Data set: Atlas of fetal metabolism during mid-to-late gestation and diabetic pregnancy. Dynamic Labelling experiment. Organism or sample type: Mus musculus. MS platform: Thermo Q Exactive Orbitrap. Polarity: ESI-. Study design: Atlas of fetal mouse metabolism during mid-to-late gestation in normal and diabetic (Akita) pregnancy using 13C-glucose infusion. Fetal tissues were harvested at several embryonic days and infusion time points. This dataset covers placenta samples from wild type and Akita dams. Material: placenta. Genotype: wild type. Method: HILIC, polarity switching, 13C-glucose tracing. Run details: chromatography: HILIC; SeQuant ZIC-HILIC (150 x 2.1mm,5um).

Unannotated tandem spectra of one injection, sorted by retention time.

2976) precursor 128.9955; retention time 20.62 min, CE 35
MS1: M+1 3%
```
  58.9925 = 68
  64.9039 = 3
  68.9943 = 57
  76.9815 = 4
  85.0281 = 11
  97.9196 = 4
  128.9956 = 100
```

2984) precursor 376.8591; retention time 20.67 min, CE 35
```
  51.9999 = 7
  166.0529 = 17
  214.2461 = 9
  336.8676 = 37
  354.8782 = 19
  358.8481 = 17
  367.8386 = 14
  376.8594 = 100
```

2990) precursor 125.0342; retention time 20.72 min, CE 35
```
  50.8420 = 24
  57.1024 = 24
  59.8086 = 27
  60.6509 = 26
  63.2109 = 26
  67.7982 = 28
  110.4826 = 35
  125.0343 = 100
```

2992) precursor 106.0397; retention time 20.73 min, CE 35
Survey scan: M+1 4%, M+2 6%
```
  64.0179 = 5
  65.0130 = 13
  106.0396 = 100
```

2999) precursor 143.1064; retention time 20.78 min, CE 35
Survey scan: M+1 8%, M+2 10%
```
  66.0064 = 4
  99.0439 = 6
  143.1063 = 100
```

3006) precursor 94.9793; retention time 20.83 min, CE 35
```
  76.9686 = 100
  94.9793 = 59
```

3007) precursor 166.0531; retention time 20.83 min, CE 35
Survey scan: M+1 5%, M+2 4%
```
  79.9559 = 36
  80.9637 = 3
  166.0531 = 100
```

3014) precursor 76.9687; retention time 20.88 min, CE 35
```
  58.9705 = 2
  76.9686 = 100
```

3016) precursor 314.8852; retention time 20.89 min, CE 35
```
  274.8922 = 10
  296.8744 = 93
  314.8845 = 100
```

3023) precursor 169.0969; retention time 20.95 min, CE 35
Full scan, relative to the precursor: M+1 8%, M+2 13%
```
  59.8967 = 3
  71.0123 = 7
  77.0428 = 3
  122.9771 = 3
  125.0957 = 6
  143.9026 = 3
  151.1115 = 3
  169.0970 = 100
```

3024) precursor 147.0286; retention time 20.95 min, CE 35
```
  87.0073 = 83
  129.0182 = 46
  131.0876 = 40
  147.0276 = 100
```

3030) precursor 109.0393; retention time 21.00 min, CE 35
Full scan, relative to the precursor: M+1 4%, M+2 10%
```
  51.7835 = 48
  58.2875 = 48
  68.0128 = 100
  69.3511 = 51
  75.7793 = 58
  79.7270 = 57
  81.7376 = 50
  83.0485 = 56
  84.9478 = 56
```

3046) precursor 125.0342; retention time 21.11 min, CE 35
```
  61.0834 = 23
  63.0496 = 21
  103.0265 = 28
  125.0343 = 100
```

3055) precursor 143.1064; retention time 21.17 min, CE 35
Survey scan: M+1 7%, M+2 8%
```
  54.9826 = 3
  78.9989 = 5
  99.0436 = 4
  124.0954 = 3
  143.1064 = 100
```

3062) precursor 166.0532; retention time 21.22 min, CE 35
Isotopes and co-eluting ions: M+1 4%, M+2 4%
```
  79.9559 = 34
  80.9638 = 3
  166.0531 = 100
```

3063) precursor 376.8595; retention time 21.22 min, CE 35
```
  67.9334 = 12
  166.0535 = 33
  336.8681 = 30
  376.8608 = 100
```

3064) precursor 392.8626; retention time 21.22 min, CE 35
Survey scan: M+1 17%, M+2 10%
```
  274.8945 = 12
  287.7321 = 7
  356.8429 = 71
  374.8542 = 100
  392.8638 = 48
```

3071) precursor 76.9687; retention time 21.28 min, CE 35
```
  58.9705 = 2
  59.9659 = 1
  76.9686 = 100
```

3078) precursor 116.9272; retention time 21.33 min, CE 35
```
  60.9917 = 2
  73.0282 = 6
  75.0425 = 1
  91.9153 = 1
  95.9846 = 1
  99.9244 = 20
  116.9272 = 100
```

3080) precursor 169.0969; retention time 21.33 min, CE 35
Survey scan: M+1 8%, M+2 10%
```
  68.0129 = 4
  71.0124 = 7
  97.8859 = 3
  125.0959 = 6
  134.8672 = 3
  169.0972 = 100
```

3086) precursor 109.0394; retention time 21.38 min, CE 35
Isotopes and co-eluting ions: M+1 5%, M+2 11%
```
  59.6180 = 68
  67.0173 = 95
  68.0128 = 100
  79.3230 = 64
  94.8990 = 65
```

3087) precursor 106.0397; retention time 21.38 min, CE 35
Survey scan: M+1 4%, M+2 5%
```
  50.0312 = 4
  64.0180 = 9
  65.0132 = 16
  73.0623 = 5
  83.8761 = 4
  85.0048 = 5
  87.9240 = 7
  106.0396 = 100
```

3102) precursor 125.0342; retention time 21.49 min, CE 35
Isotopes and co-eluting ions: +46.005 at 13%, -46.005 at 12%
```
  67.0286 = 21
  125.0348 = 100
```

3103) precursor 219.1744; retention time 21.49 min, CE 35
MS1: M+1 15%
```
  213.6597 = 1
  219.1745 = 100
```

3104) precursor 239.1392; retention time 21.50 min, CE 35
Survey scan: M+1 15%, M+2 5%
```
  85.0645 = 7
  117.1264 = 6
  126.0911 = 100
  215.8887 = 6
  223.0275 = 11
  239.1402 = 38
```

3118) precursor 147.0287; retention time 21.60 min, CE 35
```
  61.4905 = 32
  61.9873 = 33
  88.4947 = 36
  99.6929 = 35
  147.0278 = 100
```

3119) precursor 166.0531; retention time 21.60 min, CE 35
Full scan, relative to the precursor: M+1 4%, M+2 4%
```
  79.9559 = 35
  80.9637 = 3
  166.0530 = 100
```

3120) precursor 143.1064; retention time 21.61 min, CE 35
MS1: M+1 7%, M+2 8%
```
  63.9639 = 3
  99.0436 = 6
  99.0803 = 4
  143.1064 = 100
```

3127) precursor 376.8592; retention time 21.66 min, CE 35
```
  64.9476 = 14
  79.0865 = 16
  141.1659 = 15
  166.0532 = 28
  282.0286 = 15
  336.8669 = 48
  342.0430 = 15
  376.8598 = 100
```

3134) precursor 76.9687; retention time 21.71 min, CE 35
```
  58.9705 = 2
  59.9659 = 1
  76.9686 = 100
```

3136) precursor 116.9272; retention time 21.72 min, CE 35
```
  54.9538 = 1
  60.9916 = 2
  73.0281 = 7
  81.9680 = 1
  99.0075 = 1
  99.9243 = 19
  100.9856 = 1
  109.0964 = 1
  116.9271 = 100
```

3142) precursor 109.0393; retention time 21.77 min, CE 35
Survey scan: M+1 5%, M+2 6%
```
  51.2773 = 48
  54.4280 = 47
  62.3267 = 53
  68.0129 = 100
  71.9388 = 53
```

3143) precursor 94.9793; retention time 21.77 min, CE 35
```
  58.9705 = 2
  76.9686 = 100
  94.9793 = 62
```

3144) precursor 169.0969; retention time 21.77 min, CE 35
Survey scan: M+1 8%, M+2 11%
```
  71.0124 = 10
  125.0960 = 7
  135.0103 = 2
  140.0709 = 4
  165.1678 = 3
  169.0971 = 100
```

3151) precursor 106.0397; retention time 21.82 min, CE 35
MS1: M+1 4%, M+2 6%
```
  56.9728 = 4
  64.0179 = 7
  65.0131 = 15
  71.0960 = 4
  75.0182 = 5
  106.0397 = 100
```

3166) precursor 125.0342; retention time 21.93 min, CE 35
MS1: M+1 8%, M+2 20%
```
  50.1727 = 13
  51.9273 = 12
  53.3442 = 14
  61.4812 = 15
  61.7061 = 15
  66.8270 = 14
  91.1860 = 19
  125.0344 = 100
```

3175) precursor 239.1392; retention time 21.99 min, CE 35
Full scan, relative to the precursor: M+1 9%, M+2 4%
```
  85.0643 = 10
  95.0409 = 5
  126.0911 = 100
  223.0279 = 16
  239.1400 = 46
```

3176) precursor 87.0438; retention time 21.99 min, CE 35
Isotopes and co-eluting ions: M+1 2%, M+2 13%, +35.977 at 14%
```
  66.4892 = 7
  77.4662 = 8
  78.5029 = 7
  87.0437 = 100
```

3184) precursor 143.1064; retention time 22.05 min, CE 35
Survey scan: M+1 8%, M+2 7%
```
  99.0437 = 8
  102.1238 = 3
  143.1064 = 100
```

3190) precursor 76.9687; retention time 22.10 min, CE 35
```
  58.9705 = 2
  59.9659 = 1
  76.9687 = 100
```

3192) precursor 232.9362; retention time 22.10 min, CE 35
```
  214.9272 = 100
```

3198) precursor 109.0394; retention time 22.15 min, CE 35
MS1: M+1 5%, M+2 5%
```
  57.9728 = 62
  63.0888 = 75
  66.0337 = 69
  68.0128 = 100
  96.9486 = 73
```

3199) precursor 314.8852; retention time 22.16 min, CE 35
```
  274.8919 = 12
  296.8405 = 3
  296.8745 = 96
  314.8847 = 100
```

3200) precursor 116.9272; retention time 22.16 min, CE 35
```
  60.9917 = 3
  73.0281 = 6
  76.9687 = 1
  99.9245 = 19
  116.9272 = 100
```

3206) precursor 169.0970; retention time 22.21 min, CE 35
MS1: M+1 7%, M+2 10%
```
  71.0125 = 7
  125.0959 = 7
  140.0705 = 3
  142.0403 = 2
  165.0899 = 2
  169.0972 = 100
```

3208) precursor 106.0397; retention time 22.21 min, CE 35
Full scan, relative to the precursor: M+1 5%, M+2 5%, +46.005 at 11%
```
  61.0654 = 3
  64.0179 = 9
  65.0131 = 12
  87.9241 = 5
  106.0397 = 100
```

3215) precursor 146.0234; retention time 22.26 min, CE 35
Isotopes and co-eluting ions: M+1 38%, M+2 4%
```
  58.9870 = 38
  85.0283 = 52
  87.0072 = 100
  95.0354 = 36
  113.0749 = 38
```

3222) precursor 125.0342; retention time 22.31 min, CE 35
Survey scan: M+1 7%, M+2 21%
```
  67.0287 = 28
  108.1203 = 15
  125.0340 = 100
```

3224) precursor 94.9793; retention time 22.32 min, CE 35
```
  58.9705 = 2
  76.9686 = 100
  94.9793 = 58
```

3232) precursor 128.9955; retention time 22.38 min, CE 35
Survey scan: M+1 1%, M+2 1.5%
```
  58.9925 = 64
  68.9943 = 65
  78.0785 = 4
  79.0477 = 4
  82.1141 = 4
  85.0280 = 9
  95.0319 = 4
  123.9419 = 4
  128.9956 = 100
```

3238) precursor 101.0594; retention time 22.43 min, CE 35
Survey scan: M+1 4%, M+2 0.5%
```
  51.3356 = 78
  53.4926 = 93
  58.7632 = 97
  61.6936 = 86
  65.0530 = 100
  87.8911 = 100
```

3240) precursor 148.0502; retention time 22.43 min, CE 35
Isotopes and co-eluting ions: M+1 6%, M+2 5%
```
  56.5628 = 82
  57.3601 = 77
  61.5854 = 85
  72.9294 = 89
  74.8249 = 96
  78.7233 = 88
  91.4211 = 95
  95.6582 = 81
  112.8569 = 97
  138.0687 = 94
  140.5280 = 100
```

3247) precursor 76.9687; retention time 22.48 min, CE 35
```
  58.9705 = 2
  76.9686 = 100
```

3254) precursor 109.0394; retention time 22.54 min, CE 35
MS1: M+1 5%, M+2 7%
```
  50.1544 = 40
  56.7560 = 42
  60.3426 = 43
  61.6526 = 44
  65.2215 = 41
  67.0177 = 51
  68.0127 = 100
  77.5076 = 45
  99.1983 = 55
```

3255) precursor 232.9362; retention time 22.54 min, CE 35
```
  214.9266 = 100
```

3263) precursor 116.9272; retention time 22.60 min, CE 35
```
  52.8983 = 1
  52.9690 = 1
  60.9917 = 2
  73.0282 = 8
  90.0084 = 2
  99.9245 = 22
  109.0348 = 1
  116.9271 = 100
```

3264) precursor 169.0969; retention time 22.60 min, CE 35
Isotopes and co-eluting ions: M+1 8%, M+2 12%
```
  56.9840 = 2
  71.0124 = 6
  82.0285 = 3
  102.0540 = 3
  125.0958 = 10
  156.9142 = 3
  169.0972 = 100
```

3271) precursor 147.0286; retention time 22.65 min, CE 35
```
  83.0872 = 37
  85.0280 = 56
  147.0281 = 100
```

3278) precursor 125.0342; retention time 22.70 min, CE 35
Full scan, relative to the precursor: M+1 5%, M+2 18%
```
  67.0285 = 19
  79.9783 = 18
  92.8598 = 18
  125.0341 = 100
```

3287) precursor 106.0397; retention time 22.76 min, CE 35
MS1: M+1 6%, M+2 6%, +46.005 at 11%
```
  64.0179 = 8
  65.0130 = 13
  65.9442 = 3
  106.0397 = 100
```

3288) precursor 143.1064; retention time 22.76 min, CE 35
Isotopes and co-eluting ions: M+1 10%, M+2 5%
```
  86.0701 = 4
  99.0440 = 7
  143.1063 = 100
```

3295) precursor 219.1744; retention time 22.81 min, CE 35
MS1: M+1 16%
```
  203.9987 = 1
  219.1745 = 100
```

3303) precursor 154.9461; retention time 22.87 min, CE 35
```
  76.9687 = 2
  108.9968 = 1
  136.9359 = 1
  136.9476 = 1
  136.9901 = 1
  154.9460 = 100
```

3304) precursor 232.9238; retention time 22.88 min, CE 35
```
  214.9112 = 68
  214.9259 = 100
  232.9221 = 72
```

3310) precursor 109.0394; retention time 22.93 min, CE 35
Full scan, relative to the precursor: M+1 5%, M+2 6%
```
  52.5648 = 13
  55.3722 = 14
  68.0128 = 100
  71.2075 = 17
  81.4179 = 16
  98.4857 = 17
```

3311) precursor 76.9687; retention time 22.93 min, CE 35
```
  58.9704 = 1
  59.9659 = 1
  59.9839 = 1
  76.9687 = 100
```

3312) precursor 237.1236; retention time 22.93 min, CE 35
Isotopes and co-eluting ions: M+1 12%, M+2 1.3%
```
  56.0633 = 1
  79.8821 = 1
  193.1338 = 14
  209.9722 = 2
  237.1237 = 100
```

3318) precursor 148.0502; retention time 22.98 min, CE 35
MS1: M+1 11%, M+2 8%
```
  52.9163 = 8
  79.9560 = 100
  80.9684 = 12
  88.1207 = 13
  106.0397 = 22
  122.0346 = 12
```

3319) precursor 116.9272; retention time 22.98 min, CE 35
```
  60.9917 = 1
  72.9686 = 1
  73.0281 = 5
  90.0082 = 1
  99.9244 = 19
  116.9272 = 100
```

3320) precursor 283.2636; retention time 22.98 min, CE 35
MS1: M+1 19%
```
  283.2634 = 100
  283.3278 = 1
```

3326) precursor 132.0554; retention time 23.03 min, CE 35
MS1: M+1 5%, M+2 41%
```
  65.0131 = 34
  81.0111 = 30
  91.0211 = 35
  91.0289 = 100
  92.0243 = 46
  106.0396 = 82
  112.9842 = 35
  115.9194 = 89
  126.0898 = 43
```

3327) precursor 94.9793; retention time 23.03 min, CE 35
```
  76.9686 = 100
  94.9793 = 53
```

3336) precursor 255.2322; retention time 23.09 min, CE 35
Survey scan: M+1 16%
```
  236.9077 = 2
  255.2323 = 100
```

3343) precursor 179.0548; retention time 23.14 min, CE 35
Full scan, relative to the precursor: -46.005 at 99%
```
  87.0073 = 92
  115.0000 = 43
  117.0056 = 39
  161.0439 = 60
  179.0555 = 100
```
